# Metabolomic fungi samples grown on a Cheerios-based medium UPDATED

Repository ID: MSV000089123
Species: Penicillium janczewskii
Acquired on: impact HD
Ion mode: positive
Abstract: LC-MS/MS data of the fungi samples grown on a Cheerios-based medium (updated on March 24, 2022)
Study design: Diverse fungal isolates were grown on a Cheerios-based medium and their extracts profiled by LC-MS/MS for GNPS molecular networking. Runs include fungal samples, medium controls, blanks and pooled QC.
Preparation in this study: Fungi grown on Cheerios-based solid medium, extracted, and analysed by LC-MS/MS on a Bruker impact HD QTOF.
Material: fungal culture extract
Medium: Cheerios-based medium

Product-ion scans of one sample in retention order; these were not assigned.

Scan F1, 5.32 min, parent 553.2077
111.0788 (0.040)
137.0575 (0.061)
151.0746 (0.223)
161.0558 (0.069)
165.0893 (0.085)
167.1057 (0.114)
169.0847 (0.143)
179.0688 (0.124)
193.0845 (0.821)
194.0880 (0.095)
211.0962 (0.067)
343.1178 (1.000)
344.1207 (0.198)
521.1815 (0.105)

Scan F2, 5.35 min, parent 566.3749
123.0400 (0.025)
181.0820 (0.019)
197.0775 (0.019)
253.1396 (0.028)
341.1038 (0.020)
367.1248 (0.050)
386.1600 (0.038)
387.1617 (0.024)
393.0936 (0.032)
490.1879 (0.043)
533.2563 (0.022)
534.1730 (0.115)
535.1800 (0.054)
566.3752 (1.000)

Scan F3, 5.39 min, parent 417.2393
99.0433 (0.020)
106.0634 (0.207)
111.0794 (0.020)
123.0405 (0.039)
123.0796 (0.030)
125.0588 (0.016)
132.0445 (0.109)
150.0541 (1.000)
151.0581 (0.094)
206.1156 (0.059)
253.1037 (0.016)
305.1199 (0.029)
325.1124 (0.018)
359.2535 (0.020)

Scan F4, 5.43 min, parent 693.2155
124.0464 (0.054)
137.0575 (0.105)
179.0665 (0.050)
181.0862 (0.055)
209.0743 (0.050)
237.1056 (0.055)
329.1581 (0.063)
343.1146 (0.060)
363.1842 (0.119)
557.0877 (0.059)
672.2945 (0.170)
690.3098 (0.075)
691.3984 (0.053)
693.2159 (1.000)

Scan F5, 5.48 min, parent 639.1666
595.1049 (0.013)
608.1205 (0.017)
609.1199 (0.067)
610.1202 (0.018)
623.1470 (0.009)
624.1428 (0.038)
625.1473 (0.012)
639.1667 (1.000)

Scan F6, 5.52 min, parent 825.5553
123.0387 (0.067)
137.0565 (0.074)
181.0824 (0.074)
193.0842 (0.045)
197.0751 (0.057)
223.0937 (0.042)
251.1277 (0.051)
343.1139 (0.188)
344.1210 (0.054)
365.1933 (0.047)
443.2209 (0.051)
793.2926 (0.055)
811.2992 (0.055)
825.5533 (1.000)

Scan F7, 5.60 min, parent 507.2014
275.0921 (0.024)
339.1212 (0.120)
340.1236 (0.040)
341.1033 (0.029)
367.1173 (0.188)
367.1570 (0.023)
368.1208 (0.051)
393.0973 (1.000)
394.1011 (0.184)
395.1017 (0.050)
395.1482 (0.055)
423.1439 (0.109)
424.1491 (0.033)
507.2028 (0.172)

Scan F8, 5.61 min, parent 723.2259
237.1084 (0.060)
597.1576 (0.074)
609.1540 (0.075)
625.1542 (0.126)
639.1335 (0.176)
640.1394 (0.406)
641.1456 (0.357)
642.1475 (0.046)
653.1451 (0.110)
654.1505 (0.092)
677.2225 (0.066)
678.2158 (0.055)
705.2193 (0.085)
723.2266 (1.000)

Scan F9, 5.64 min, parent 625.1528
177.0861 (0.009)
193.0806 (0.013)
197.0784 (0.011)
209.0765 (0.012)
255.1204 (0.010)
323.1464 (0.010)
477.9954 (0.012)
540.0030 (0.020)
569.0836 (0.013)
601.3807 (0.016)
622.0308 (0.152)
623.0328 (0.040)
623.3412 (0.009)
625.1520 (1.000)

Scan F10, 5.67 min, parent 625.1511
123.0403 (0.024)
137.0554 (0.021)
181.0836 (0.012)
193.0835 (0.018)
209.0748 (0.016)
237.1074 (0.012)
393.9730 (0.013)
425.2086 (0.012)
475.9962 (0.017)
540.0021 (0.029)
557.0863 (0.011)
622.0267 (0.178)
623.0356 (0.051)
625.1516 (1.000)

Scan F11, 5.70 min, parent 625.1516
123.0415 (0.026)
137.0573 (0.018)
181.0825 (0.017)
193.0826 (0.014)
195.0996 (0.015)
209.0770 (0.013)
267.1171 (0.016)
309.1624 (0.013)
540.0074 (0.017)
558.0159 (0.014)
587.4083 (0.013)
622.0299 (0.169)
623.0308 (0.031)
625.1508 (1.000)

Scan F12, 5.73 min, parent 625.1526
123.0389 (0.018)
137.0543 (0.024)
197.0767 (0.010)
209.0797 (0.013)
237.1070 (0.016)
267.1156 (0.013)
309.1334 (0.010)
311.1462 (0.016)
540.0089 (0.019)
557.0901 (0.013)
558.0202 (0.018)
622.0278 (0.171)
623.0318 (0.039)
625.1522 (1.000)

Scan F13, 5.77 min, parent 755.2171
195.0972 (0.040)
251.1281 (0.032)
267.1186 (0.033)
343.1211 (0.080)
652.1396 (0.126)
653.1380 (0.043)
655.1294 (0.043)
668.1447 (0.040)
669.1506 (0.297)
670.1508 (1.000)
671.1547 (0.446)
672.1617 (0.105)
673.1633 (0.036)
753.2330 (0.041)

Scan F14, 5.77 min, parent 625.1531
123.0410 (0.027)
179.0648 (0.011)
181.0813 (0.013)
183.0627 (0.013)
237.1091 (0.015)
309.1320 (0.009)
323.1470 (0.013)
327.1364 (0.010)
540.0045 (0.028)
558.0144 (0.018)
622.0303 (0.147)
623.0337 (0.044)
623.3432 (0.016)
625.1530 (1.000)

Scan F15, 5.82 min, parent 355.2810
123.0406 (0.029)
123.1174 (0.029)
153.0537 (0.038)
301.0704 (0.111)
311.0898 (0.044)
313.0712 (0.114)
315.0866 (0.079)
325.1069 (0.029)
326.0779 (0.034)
327.0857 (0.724)
328.0911 (0.091)
341.1023 (0.030)
342.1083 (0.109)
355.2814 (1.000)

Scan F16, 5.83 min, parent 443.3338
97.0649 (0.026)
121.0993 (0.034)
123.0395 (0.046)
123.0791 (0.029)
137.0560 (0.024)
139.0729 (0.021)
179.0642 (0.028)
181.0845 (0.032)
237.1095 (0.054)
237.1451 (0.042)
255.1207 (0.031)
313.1654 (0.021)
357.1280 (0.029)
443.3335 (1.000)

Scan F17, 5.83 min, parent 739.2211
123.0402 (0.039)
625.1500 (0.043)
635.1449 (0.036)
636.1429 (0.097)
639.1315 (0.033)
640.1379 (0.037)
653.1540 (0.221)
654.1556 (0.800)
655.1616 (1.000)
656.1654 (0.285)
657.1661 (0.040)
723.2302 (0.031)
737.2411 (0.168)
739.2242 (0.098)

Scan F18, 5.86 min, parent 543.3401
123.0396 (0.030)
181.0814 (0.030)
232.1284 (0.040)
279.1584 (0.034)
321.1802 (0.102)
322.1827 (0.138)
323.1855 (0.032)
351.1577 (0.061)
396.2577 (0.069)
407.2398 (1.000)
408.2446 (0.247)
409.2469 (0.053)
487.2744 (0.029)
543.3411 (0.525)

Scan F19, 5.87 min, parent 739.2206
476.2961 (0.316)
477.3034 (0.077)
625.1501 (0.054)
635.1457 (0.040)
636.1429 (0.177)
637.1451 (0.065)
639.1339 (0.048)
653.1525 (0.354)
654.1557 (1.000)
655.1591 (0.822)
656.1634 (0.226)
657.1642 (0.052)
737.2414 (0.133)
739.2236 (0.089)

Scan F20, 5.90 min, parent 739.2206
123.0407 (0.053)
625.1498 (0.062)
635.1469 (0.052)
636.1434 (0.175)
639.1658 (0.101)
640.1467 (0.057)
653.1536 (0.280)
654.1542 (1.000)
655.1609 (0.673)
656.1673 (0.209)
668.1699 (0.051)
691.2353 (0.061)
736.2454 (0.132)
737.2401 (0.689)

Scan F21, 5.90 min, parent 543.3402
123.0380 (0.093)
123.0783 (0.113)
137.0561 (0.080)
181.0841 (0.146)
209.0751 (0.106)
267.1184 (0.124)
340.1169 (0.293)
341.1219 (0.096)
365.1022 (0.113)
407.2403 (1.000)
408.2428 (0.379)
409.2422 (0.084)
541.2944 (0.089)
543.3389 (0.286)

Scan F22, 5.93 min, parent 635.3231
123.0402 (0.224)
181.0820 (0.170)
195.0994 (0.199)
251.1236 (0.198)
313.1059 (0.173)
337.1633 (0.157)
342.1301 (0.170)
343.1170 (0.201)
357.0960 (0.654)
358.1049 (0.172)
407.2398 (0.684)
633.3404 (0.219)
633.4566 (0.308)
635.3223 (1.000)

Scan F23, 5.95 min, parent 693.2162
123.0406 (0.013)
309.1324 (0.018)
309.1721 (0.014)
311.1468 (0.019)
313.1579 (0.012)
407.2418 (0.070)
408.2457 (0.017)
623.1419 (0.014)
624.1557 (0.263)
625.1530 (1.000)
626.1556 (0.329)
627.1591 (0.088)
637.1533 (0.017)
693.2162 (0.047)

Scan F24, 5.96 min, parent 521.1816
97.0635 (0.048)
123.0407 (0.044)
123.0789 (0.050)
123.1165 (0.040)
161.0592 (0.038)
179.0681 (0.102)
287.0537 (0.042)
343.1171 (1.000)
344.1213 (0.166)
355.1183 (0.549)
356.1188 (0.162)
518.3788 (0.052)
518.4808 (0.035)
519.3947 (0.048)

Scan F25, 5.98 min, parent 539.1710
123.0395 (0.014)
179.0694 (0.014)
269.0804 (0.039)
270.0880 (1.000)
271.0908 (0.167)
272.0939 (0.015)
295.1159 (0.013)
327.0835 (0.020)
328.0891 (0.023)
343.1133 (0.021)
357.1334 (0.416)
358.1363 (0.705)
359.1383 (0.190)
360.1418 (0.020)

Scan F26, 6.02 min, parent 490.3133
123.0384 (0.027)
123.0802 (0.030)
139.0733 (0.024)
207.0977 (0.027)
209.0777 (0.057)
223.0933 (0.024)
241.0859 (0.044)
357.1350 (0.044)
432.2345 (0.046)
434.2495 (0.090)
487.3665 (0.152)
488.2976 (0.448)
488.3672 (0.089)
490.3140 (1.000)

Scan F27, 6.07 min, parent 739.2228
355.1173 (0.034)
625.1498 (0.069)
635.1468 (0.045)
636.1439 (0.166)
637.1470 (0.060)
639.1328 (0.059)
652.1508 (0.034)
653.1531 (0.365)
654.1562 (1.000)
655.1597 (0.621)
656.1647 (0.172)
721.2281 (0.036)
736.2449 (0.041)
737.2404 (0.244)

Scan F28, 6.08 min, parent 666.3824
123.0397 (0.097)
151.0721 (0.103)
152.0781 (0.057)
166.0949 (0.072)
255.1224 (0.056)
266.1497 (0.116)
280.1664 (0.063)
295.1494 (0.252)
309.1678 (0.168)
357.1337 (0.148)
407.2398 (1.000)
408.2429 (0.261)
423.2359 (0.111)
567.3160 (0.061)

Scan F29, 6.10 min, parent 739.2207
209.0771 (0.054)
625.1523 (0.060)
635.1510 (0.052)
636.1476 (0.166)
637.1458 (0.073)
639.1348 (0.056)
652.1507 (0.050)
653.1535 (0.320)
654.1555 (1.000)
655.1586 (0.677)
656.1658 (0.149)
657.1677 (0.050)
736.2480 (0.062)
737.2416 (0.269)

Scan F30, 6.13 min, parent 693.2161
123.0388 (0.016)
137.0581 (0.011)
197.0758 (0.011)
255.1227 (0.010)
329.1588 (0.011)
623.1478 (0.018)
624.1546 (0.263)
625.1521 (1.000)
626.1559 (0.308)
627.1580 (0.074)
628.1704 (0.011)
637.1534 (0.026)
638.1494 (0.012)
693.2155 (0.177)

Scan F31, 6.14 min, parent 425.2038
123.0397 (0.040)
123.0790 (0.028)
193.0827 (0.026)
237.1085 (0.044)
313.0697 (0.137)
314.0757 (0.037)
327.0841 (0.054)
339.0865 (0.056)
354.1102 (0.035)
355.1160 (0.029)
369.1327 (1.000)
370.1364 (0.175)
380.3901 (0.253)
381.3944 (0.050)

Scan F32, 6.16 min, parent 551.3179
101.0592 (0.027)
109.0999 (0.028)
123.0411 (0.087)
179.1039 (0.028)
181.0837 (0.051)
193.0860 (0.037)
209.0774 (0.060)
237.1083 (0.030)
279.1205 (0.044)
307.1527 (0.036)
495.2585 (0.153)
496.2614 (0.042)
549.3347 (0.041)
551.3197 (1.000)

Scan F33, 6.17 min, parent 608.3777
123.0394 (0.138)
181.0840 (0.095)
193.0844 (0.120)
209.0770 (0.120)
237.1097 (0.091)
255.1223 (0.086)
279.1181 (0.092)
291.1565 (0.092)
295.1535 (0.100)
311.1464 (0.167)
325.1617 (0.086)
407.2366 (0.149)
605.4234 (0.084)
608.3784 (1.000)

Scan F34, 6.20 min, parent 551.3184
123.0406 (0.031)
137.0572 (0.041)
181.0841 (0.043)
195.0976 (0.038)
209.0785 (0.049)
235.0979 (0.026)
243.0997 (0.027)
295.1163 (0.033)
357.1356 (0.065)
393.1827 (0.026)
495.2575 (0.123)
496.2584 (0.037)
549.3477 (0.036)
551.3192 (1.000)

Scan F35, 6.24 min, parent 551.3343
109.0991 (0.924)
123.0403 (0.420)
135.1152 (0.644)
171.1154 (0.513)
181.0848 (0.454)
223.0635 (0.859)
225.0915 (0.836)
243.1012 (1.000)
245.1164 (0.798)
265.1085 (0.429)
281.0487 (0.563)
285.0090 (0.462)
299.0615 (0.441)
355.0697 (0.806)

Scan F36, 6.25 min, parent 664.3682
123.0412 (0.353)
151.0708 (0.409)
293.1355 (0.644)
307.1512 (1.000)
309.1687 (0.415)
317.1856 (0.344)
345.1793 (0.561)
375.1913 (0.297)
389.1680 (0.357)
401.2441 (0.339)
407.2399 (0.744)
421.2204 (0.260)
423.2326 (0.229)
449.2631 (0.301)

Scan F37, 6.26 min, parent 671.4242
123.0394 (0.016)
151.0709 (0.024)
219.1240 (0.016)
266.1501 (0.013)
279.1540 (0.011)
360.2145 (0.556)
361.2172 (0.123)
362.2219 (0.015)
407.2398 (0.522)
408.2434 (0.123)
615.3617 (0.046)
616.3674 (0.016)
669.4105 (0.024)
671.4252 (1.000)

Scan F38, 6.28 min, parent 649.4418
123.0401 (0.117)
299.1750 (0.153)
317.1464 (0.246)
317.1862 (0.850)
318.1897 (0.122)
343.1643 (0.187)
345.1812 (1.000)
346.1822 (0.158)
357.1332 (0.283)
389.1735 (0.287)
401.2440 (0.213)
445.2311 (0.153)
617.3099 (0.185)
647.4685 (0.129)

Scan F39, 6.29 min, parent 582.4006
169.0485 (0.190)
202.1212 (0.171)
204.1371 (0.269)
230.1163 (0.788)
231.1195 (0.130)
232.1323 (1.000)
233.1361 (0.150)
248.1275 (0.245)
258.1120 (0.166)
276.1223 (0.758)
277.1254 (0.115)
294.1331 (0.294)
304.1177 (0.403)
322.1285 (0.451)

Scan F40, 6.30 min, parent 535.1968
123.0413 (0.020)
123.1153 (0.020)
179.0701 (0.045)
313.0687 (0.040)
327.0860 (0.043)
342.1107 (0.021)
357.1329 (1.000)
358.1370 (0.235)
359.1357 (0.026)
369.1336 (0.752)
370.1354 (0.187)
532.3998 (0.022)
533.5069 (0.019)
535.1996 (0.027)

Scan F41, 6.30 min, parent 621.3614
197.0766 (0.098)
209.0762 (0.154)
245.0421 (0.162)
251.1252 (0.107)
273.0377 (0.240)
343.1139 (0.147)
477.9846 (0.098)
540.0054 (0.323)
551.2660 (0.097)
618.3638 (0.108)
619.3149 (0.173)
619.3654 (0.132)
619.4374 (0.227)
621.3610 (1.000)

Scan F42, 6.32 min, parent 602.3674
123.0407 (0.006)
353.1749 (0.007)
428.2416 (0.013)
472.2334 (0.014)
474.2479 (0.007)
490.2393 (0.011)
502.3130 (0.011)
528.2955 (0.015)
546.3048 (0.117)
547.3068 (0.037)
548.3184 (0.046)
549.3245 (0.009)
602.3675 (1.000)

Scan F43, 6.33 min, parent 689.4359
123.0412 (0.014)
209.0798 (0.009)
236.1254 (0.009)
490.2432 (0.010)
517.3251 (0.035)
518.3246 (0.015)
623.1392 (0.012)
624.1535 (0.103)
625.1523 (0.261)
626.1562 (0.049)
633.3734 (0.053)
634.3770 (0.015)
637.1523 (0.021)
689.4360 (1.000)

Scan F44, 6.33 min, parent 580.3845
179.0325 (0.135)
202.1195 (0.100)
206.0814 (0.104)
230.1164 (1.000)
231.1198 (0.156)
232.1317 (0.157)
258.1138 (0.120)
274.1089 (0.176)
276.1228 (0.491)
302.1043 (0.197)
320.1143 (0.143)
322.1266 (0.109)
364.0909 (0.258)
376.1732 (0.108)

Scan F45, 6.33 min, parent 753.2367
123.0407 (0.085)
209.0765 (0.049)
639.1738 (0.064)
647.1335 (0.131)
649.1657 (0.037)
650.1597 (0.190)
651.1650 (0.094)
653.1423 (0.059)
667.1697 (0.303)
668.1706 (1.000)
669.1754 (0.589)
670.1794 (0.173)
715.1974 (0.066)
753.2302 (0.086)

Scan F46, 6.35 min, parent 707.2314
123.0408 (0.068)
197.0765 (0.033)
255.1177 (0.033)
609.1266 (0.033)
638.1677 (0.223)
639.1672 (1.000)
640.1700 (0.314)
641.1686 (0.106)
650.1704 (0.032)
651.1683 (0.083)
652.1672 (0.039)
704.4114 (0.053)
705.4049 (0.034)
707.2305 (0.383)

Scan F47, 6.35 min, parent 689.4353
123.0383 (0.015)
197.0782 (0.014)
255.1164 (0.016)
307.0950 (0.014)
341.0996 (0.025)
353.1741 (0.026)
381.1708 (0.016)
623.1423 (0.034)
624.1539 (0.353)
625.1523 (1.000)
626.1552 (0.182)
637.1575 (0.015)
686.4391 (0.014)
689.4357 (0.111)

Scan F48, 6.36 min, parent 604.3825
123.0409 (0.060)
165.0850 (0.038)
181.0835 (0.037)
195.0986 (0.039)
197.0752 (0.041)
209.0762 (0.055)
255.1193 (0.044)
279.0995 (0.043)
295.1560 (0.043)
353.1736 (0.084)
546.3084 (0.060)
548.3162 (0.087)
602.3680 (0.452)
604.3820 (1.000)

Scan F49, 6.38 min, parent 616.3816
123.0402 (0.006)
244.1332 (0.007)
327.1247 (0.006)
329.1535 (0.006)
336.1461 (0.008)
341.1021 (0.006)
486.2464 (0.013)
504.2546 (0.006)
560.3187 (0.088)
561.3218 (0.028)
562.3351 (0.038)
563.3350 (0.009)
597.1379 (0.011)
616.3817 (1.000)

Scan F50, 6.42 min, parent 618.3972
105.0317 (0.026)
123.0405 (0.036)
181.0843 (0.027)
279.1549 (0.027)
295.0966 (0.049)
329.1565 (0.029)
341.1009 (0.055)
369.1697 (0.046)
560.3171 (0.054)
561.3292 (0.024)
562.3336 (0.112)
597.1383 (0.039)
616.3832 (0.730)
618.3984 (1.000)

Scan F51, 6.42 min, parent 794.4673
123.0414 (0.108)
151.0714 (0.111)
266.1463 (0.255)
279.1566 (0.175)
280.1599 (0.124)
295.1521 (0.130)
407.2394 (1.000)
408.2430 (0.163)
423.2356 (0.384)
535.3235 (0.235)
536.3262 (0.106)
551.3185 (0.082)
565.3359 (0.141)
695.3940 (0.112)

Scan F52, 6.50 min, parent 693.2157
624.1550 (0.012)
625.1525 (0.046)
626.1563 (0.015)
690.2026 (0.007)
691.2003 (0.052)
693.2159 (1.000)

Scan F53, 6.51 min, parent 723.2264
385.1091 (0.016)
692.1814 (0.006)
693.1795 (0.022)
694.1826 (0.007)
707.2008 (0.006)
708.2041 (0.015)
721.2134 (0.017)
723.2265 (1.000)

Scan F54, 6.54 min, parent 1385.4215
691.1987 (0.028)
692.2166 (0.232)
693.2145 (1.000)
694.2178 (0.403)
695.2207 (0.098)
696.2220 (0.019)

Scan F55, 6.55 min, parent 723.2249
323.0968 (0.020)
363.0844 (0.021)
367.0990 (0.035)
384.1107 (0.050)
385.1093 (0.217)
385.1940 (0.017)
386.1141 (0.032)
663.1973 (0.019)
693.1765 (0.021)
707.1909 (0.031)
708.1959 (0.026)
720.2104 (0.023)
721.2166 (0.025)
723.2252 (1.000)

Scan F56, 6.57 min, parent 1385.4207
691.1982 (0.028)
692.2158 (0.236)
693.2134 (1.000)
694.2168 (0.407)
695.2184 (0.105)
696.2213 (0.017)

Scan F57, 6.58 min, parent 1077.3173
385.1062 (0.056)
692.2131 (0.043)
693.2146 (0.182)
694.2164 (0.059)
717.2131 (0.073)
718.2135 (0.466)
719.2092 (1.000)
720.2143 (0.386)
721.2159 (0.107)
1057.2970 (0.030)
1058.3057 (0.066)
1059.3035 (0.165)
1060.3044 (0.098)
1061.3082 (0.036)

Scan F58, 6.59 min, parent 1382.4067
691.1976 (0.037)
692.2155 (0.261)
693.2133 (1.000)
694.2161 (0.358)
695.2188 (0.081)
696.2214 (0.012)

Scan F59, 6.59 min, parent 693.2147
690.2025 (0.010)
691.1989 (0.061)
693.2151 (1.000)

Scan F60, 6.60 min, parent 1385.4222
691.1989 (0.030)
692.2168 (0.240)
693.2147 (1.000)
694.2173 (0.397)
695.2201 (0.096)
696.2255 (0.016)

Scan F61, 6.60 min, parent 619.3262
313.1066 (0.187)
314.1101 (0.035)
326.0781 (0.044)
339.1222 (0.013)
341.1015 (1.000)
342.1048 (0.205)
343.1160 (0.216)
344.1200 (0.041)
353.1381 (0.086)
354.1414 (0.020)
409.1643 (0.029)
601.3162 (0.086)
602.3195 (0.036)
619.3272 (0.402)

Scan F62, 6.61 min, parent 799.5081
123.0391 (0.015)
151.0721 (0.034)
209.0785 (0.015)
219.1200 (0.033)
385.1062 (0.015)
407.2409 (0.470)
408.2432 (0.098)
488.2989 (0.381)
489.3036 (0.088)
490.3098 (0.020)
578.3541 (0.018)
663.4081 (0.134)
664.4147 (0.036)
799.5090 (1.000)

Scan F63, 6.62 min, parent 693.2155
690.2025 (0.009)
691.2001 (0.049)
693.2158 (1.000)

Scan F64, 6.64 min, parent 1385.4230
691.2010 (0.031)
692.2180 (0.229)
693.2156 (1.000)
694.2185 (0.401)
695.2211 (0.096)
696.2250 (0.015)

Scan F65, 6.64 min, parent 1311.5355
690.2049 (0.041)
691.2003 (0.184)
692.2150 (0.274)
693.2155 (1.000)
694.2184 (0.385)
695.2215 (0.092)
696.2209 (0.013)

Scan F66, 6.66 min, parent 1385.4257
691.1992 (0.023)
692.2186 (0.231)
693.2158 (1.000)
694.2193 (0.394)
695.2219 (0.100)
696.2238 (0.018)

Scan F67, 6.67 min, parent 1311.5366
619.3167 (0.014)
690.2051 (0.027)
691.1951 (0.128)
692.2155 (0.274)
693.2162 (1.000)
694.2179 (0.321)
695.2236 (0.116)
696.2211 (0.023)
715.2110 (0.011)

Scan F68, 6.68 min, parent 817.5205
123.0412 (0.033)
197.0750 (0.018)
209.0786 (0.015)
255.1181 (0.020)
267.1191 (0.018)
311.1462 (0.014)
407.2403 (0.022)
413.1759 (0.014)
459.2201 (0.014)
761.4574 (0.032)
813.5243 (0.014)
814.5286 (0.051)
815.5816 (0.016)
817.5203 (1.000)

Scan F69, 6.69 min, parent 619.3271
313.1067 (0.169)
314.1103 (0.032)
326.0776 (0.039)
341.1017 (1.000)
342.1052 (0.197)
343.1157 (0.118)
344.1188 (0.024)
353.1382 (0.043)
601.3166 (0.034)
602.3181 (0.017)
619.3275 (0.191)

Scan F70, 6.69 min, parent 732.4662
123.0395 (0.018)
137.0556 (0.014)
181.0831 (0.018)
184.0712 (0.015)
197.0784 (0.018)
209.0787 (0.019)
329.1582 (0.021)
602.3262 (0.013)
674.3890 (0.020)
675.3976 (0.014)
676.4074 (0.053)
677.4109 (0.025)
730.4515 (0.259)
732.4669 (1.000)

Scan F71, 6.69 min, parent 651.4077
123.0390 (0.157)
137.0557 (0.094)
197.0780 (0.084)
223.0927 (0.092)
237.1077 (0.103)
251.1217 (0.082)
255.1231 (0.080)
295.1500 (0.076)
329.1565 (0.069)
357.1350 (0.587)
593.3300 (0.137)
595.3492 (0.069)
649.3930 (0.998)
651.4070 (1.000)

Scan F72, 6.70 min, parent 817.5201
123.0401 (0.127)
195.1000 (0.059)
197.0787 (0.098)
209.0750 (0.089)
211.0924 (0.067)
223.0963 (0.096)
237.1112 (0.066)
253.1022 (0.067)
255.1180 (0.066)
267.1219 (0.080)
385.1842 (0.064)
407.2388 (0.130)
814.5327 (0.189)
817.5203 (1.000)

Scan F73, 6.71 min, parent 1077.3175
385.1087 (0.079)
692.2145 (0.052)
693.2144 (0.225)
694.2186 (0.083)
715.1946 (0.076)
716.1968 (0.048)
718.2136 (0.452)
719.2128 (1.000)
720.2134 (0.376)
721.2156 (0.113)
737.1772 (0.042)
1058.3125 (0.082)
1059.3105 (0.167)
1060.3147 (0.096)

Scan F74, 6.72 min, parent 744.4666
123.0414 (0.005)
181.0808 (0.006)
298.1438 (0.005)
344.1490 (0.005)
390.1574 (0.006)
614.3336 (0.006)
632.3455 (0.005)
688.4061 (0.054)
689.4095 (0.024)
690.4193 (0.029)
691.4237 (0.016)
744.4672 (1.000)

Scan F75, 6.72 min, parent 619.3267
293.1175 (0.018)
309.1113 (0.023)
313.1060 (0.185)
314.1107 (0.027)
326.0784 (0.042)
327.1211 (0.030)
341.1017 (1.000)
342.1044 (0.196)
343.1153 (0.142)
353.1367 (0.040)
383.1881 (0.018)
601.3234 (0.030)
617.3179 (0.027)
619.3284 (0.149)

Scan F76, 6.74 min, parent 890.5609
123.0397 (0.121)
137.0551 (0.120)
181.0848 (0.162)
195.0977 (0.220)
223.0916 (0.130)
247.1688 (0.136)
255.1209 (0.113)
492.3415 (0.116)
627.3878 (0.220)
628.3960 (0.113)
639.3853 (0.106)
663.4019 (0.286)
664.4153 (0.134)
890.5645 (1.000)

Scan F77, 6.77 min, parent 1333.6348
691.1987 (0.023)
692.2188 (0.228)
693.2148 (1.000)
694.2184 (0.390)
695.2231 (0.087)
696.2266 (0.013)

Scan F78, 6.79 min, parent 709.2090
341.1006 (0.052)
367.0995 (0.040)
368.1160 (0.170)
369.1144 (0.680)
370.1186 (0.155)
638.1689 (0.060)
639.1666 (0.248)
640.1711 (0.088)
647.2077 (0.070)
691.1976 (0.122)
692.2021 (0.063)
706.2283 (0.045)
707.2303 (0.266)
709.2111 (1.000)

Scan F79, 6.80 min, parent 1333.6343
691.1957 (0.029)
692.2173 (0.245)
693.2141 (1.000)
694.2170 (0.386)
695.2189 (0.092)
696.2275 (0.023)

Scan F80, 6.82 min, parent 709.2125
209.0783 (0.040)
341.1011 (0.050)
368.1200 (0.174)
369.1143 (0.651)
370.1183 (0.123)
638.1744 (0.054)
639.1701 (0.196)
640.1716 (0.079)
647.2141 (0.041)
691.2004 (0.120)
692.2049 (0.061)
706.2292 (0.116)
707.2322 (0.680)
709.2125 (1.000)

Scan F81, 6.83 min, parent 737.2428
97.0635 (0.022)
122.0945 (0.017)
123.0412 (0.016)
137.0552 (0.022)
197.0786 (0.033)
209.0780 (0.025)
267.1225 (0.018)
338.3443 (0.022)
381.0932 (0.026)
397.1854 (0.017)
707.2029 (0.036)
722.2169 (0.033)
735.4599 (0.024)
737.2434 (1.000)

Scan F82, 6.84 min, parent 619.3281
313.1071 (0.164)
314.1099 (0.028)
326.0787 (0.040)
339.1234 (0.011)
340.1189 (0.032)
341.1022 (1.000)
342.1053 (0.204)
343.1144 (0.096)
344.1183 (0.017)
353.1385 (0.035)
408.1811 (0.013)
601.3171 (0.026)
602.3221 (0.011)
619.3281 (0.170)

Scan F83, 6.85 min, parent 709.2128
341.1039 (0.038)
368.1171 (0.119)
369.1140 (0.550)
370.1178 (0.119)
638.1698 (0.034)
639.1678 (0.152)
640.1694 (0.055)
647.2092 (0.036)
690.2008 (0.028)
691.2043 (0.107)
692.2077 (0.071)
706.2324 (0.186)
707.2322 (1.000)
709.2126 (0.824)

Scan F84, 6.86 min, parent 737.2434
123.0406 (0.033)
137.0565 (0.027)
181.0836 (0.018)
195.0978 (0.025)
197.0790 (0.019)
209.0788 (0.015)
211.0927 (0.016)
255.1195 (0.024)
267.1194 (0.016)
381.1864 (0.014)
707.1913 (0.032)
722.2226 (0.020)
723.2244 (0.017)
737.2424 (1.000)

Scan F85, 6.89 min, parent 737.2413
123.0396 (0.046)
179.0674 (0.035)
181.0809 (0.028)
193.0809 (0.026)
197.0795 (0.029)
209.0757 (0.044)
255.1190 (0.032)
381.1843 (0.025)
707.2003 (0.040)
722.2125 (0.037)
733.5393 (0.055)
734.5508 (0.135)
735.5540 (0.034)
737.2408 (1.000)

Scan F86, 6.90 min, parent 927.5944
151.0732 (0.026)
219.1232 (0.058)
266.1475 (0.038)
279.1555 (0.053)
347.2067 (0.035)
360.2171 (0.014)
407.2408 (0.216)
408.2470 (0.042)
616.3831 (0.212)
617.3878 (0.060)
663.4091 (0.038)
664.4165 (0.020)
925.6222 (0.015)
927.5936 (1.000)

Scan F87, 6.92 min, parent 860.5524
804.4905 (0.022)
805.4907 (0.011)
858.5363 (0.077)
860.5522 (1.000)

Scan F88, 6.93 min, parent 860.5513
804.4882 (0.028)
805.4941 (0.012)
858.5353 (0.097)
860.5513 (1.000)

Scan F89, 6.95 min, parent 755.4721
123.0406 (0.030)
137.0571 (0.014)
181.0824 (0.011)
223.0927 (0.012)
255.1193 (0.013)
267.1177 (0.015)
319.0775 (0.014)
329.1374 (0.011)
431.2075 (0.013)
699.4135 (0.029)
700.4109 (0.018)
715.1993 (0.026)
753.4539 (0.041)
755.4717 (1.000)

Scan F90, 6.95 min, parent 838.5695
338.1382 (0.201)
356.1492 (0.337)
374.1582 (0.164)
384.1433 (0.557)
402.1544 (1.000)
403.1568 (0.206)
420.1662 (0.306)
430.1509 (0.220)
440.2068 (0.186)
448.1603 (0.424)
458.2170 (0.411)
459.2197 (0.137)
504.2235 (0.215)
514.2811 (0.320)

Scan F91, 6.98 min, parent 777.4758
123.0380 (0.020)
255.1189 (0.013)
303.0889 (0.013)
321.0975 (0.017)
367.1047 (0.014)
377.1550 (0.016)
433.2219 (0.015)
553.2983 (0.010)
649.3538 (0.015)
721.4124 (0.061)
722.4202 (0.013)
723.4282 (0.115)
724.4332 (0.054)
777.4765 (1.000)
